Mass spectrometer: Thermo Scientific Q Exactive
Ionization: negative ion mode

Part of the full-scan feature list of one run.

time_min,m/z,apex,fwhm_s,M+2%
1.90,171.066,1.4e5,6,-
1.90,187.134,1.3e5,4,-
1.90,270.207,1.3e5,3,-
1.90,241.145,1.3e5,4,-
1.90,153.092,1.1e5,4,-
1.90,164.035,1.1e5,4,-
1.90,193.108,1.0e5,4,-
1.90,227.129,9.7e4,4,-
1.90,201.113,9.7e4,4,-
1.90,149.061,9.6e4,5,-
1.90,130.059,9.6e4,5,-
1.90,200.056,8.7e4,2,-
1.90,126.936,8.1e4,4,-
1.90,259.118,7.4e4,5,-
1.90,177.092,6.6e4,11,-
1.90,172.061,6.5e4,2,-
1.90,180.030,6.5e4,5,-
1.90,165.056,6.0e4,5,-
1.90,197.082,5.3e4,5,-
1.90,141.092,5.0e4,11,-
1.91,135.045,2.7e5,37,-
1.91,145.087,2.3e5,4,-
1.91,133.051,5.1e4,19,-
1.92,99.926,8.4e4,37,-
1.92,167.071,7.8e4,5,-
1.92,201.077,6.5e4,7,-
1.92,105.954,6.5e4,51,-
1.92,187.061,5.2e4,10,-
1.92,287.612,5.0e4,5,-
1.92,173.045,5.0e4,7,-
1.94,159.030,8.4e4,8,-
1.94,178.014,7.8e4,5,-
1.94,132.868,4.6e4,4,-
1.95,264.008,1.3e5,5,-
1.95,599.261,4.8e4,7,-
1.96,179.035,1.4e5,8,-
1.96,202.026,9.0e4,38,-
1.96,288.619,8.4e4,5,-
1.96,143.916,7.0e4,35,-
1.97,237.077,7.4e4,5,-
1.98,118.994,1.2e5,4,-
1.98,141.071,1.1e5,11,-
1.98,218.006,7.0e4,39,-
1.99,203.023,1.0e5,38,-
1.99,235.974,4.9e4,29,-
2.00,246.981,1.0e5,28,-
2.02,174.986,5.2e4,36,-
2.02,141.914,5.2e4,10,-
2.03,222.765,3.4e5,11,-
2.03,169.849,3.2e5,11,-
2.03,619.289,2.1e5,4,-
2.03,167.851,2.1e5,13,-
2.03,220.767,1.2e5,11,-
2.03,84.028,6.0e4,36,-
2.03,178.844,4.8e4,7,-
2.04,165.894,3.9e5,10,-
2.04,163.896,3.8e5,10,-
2.04,224.763,2.5e5,11,-
2.04,314.946,9.9e4,39,-
2.04,226.761,5.6e4,12,-
2.04,262.828,5.1e4,8,-
2.04,180.842,4.7e4,8,-
2.05,143.912,5.2e4,9,-
2.06,135.045,1.6e5,21,-
2.06,299.006,5.3e4,28,-
2.06,158.989,5.2e4,36,-
2.06,260.830,4.8e4,10,-
2.07,171.848,9.4e4,12,-
2.07,193.070,5.8e4,11,-
2.08,102.028,5.1e4,17,-
2.09,204.000,6.1e4,29,-
2.10,245.895,2.1e5,29,-
2.10,140.964,8.2e4,7,-
2.10,225.994,6.9e4,28,-
2.10,106.025,5.6e4,6,-
2.11,165.078,4.0e5,11,-
2.11,223.020,2.4e5,29,-
2.12,137.083,6.8e4,11,-
2.13,176.817,1.1e5,21,-
2.13,209.045,8.4e4,11,-
2.13,256.995,7.7e4,29,-
2.13,244.897,5.2e4,23,-
2.14,229.156,5.3e4,11,-
2.14,177.967,5.0e4,28,-
2.14,202.029,4.7e4,33,-
2.14,235.953,4.6e4,32,-
2.15,99.006,3.2e5,30,-
2.15,178.815,1.5e5,21,-
2.15,228.160,7.1e4,31,-
2.15,167.035,6.2e4,29,-
2.17,160.044,1.4e5,16,-
2.17,122.025,1.2e5,43,-
2.17,96.045,1.0e5,27,-
2.17,180.941,5.8e4,29,-
2.17,292.923,5.0e4,22,-
2.18,108.022,8.9e4,19,-
2.18,231.077,8.2e4,8,-
2.19,135.956,4.7e4,28,-
2.20,101.981,1.6e5,28,-
2.20,207.945,1.6e5,26,-
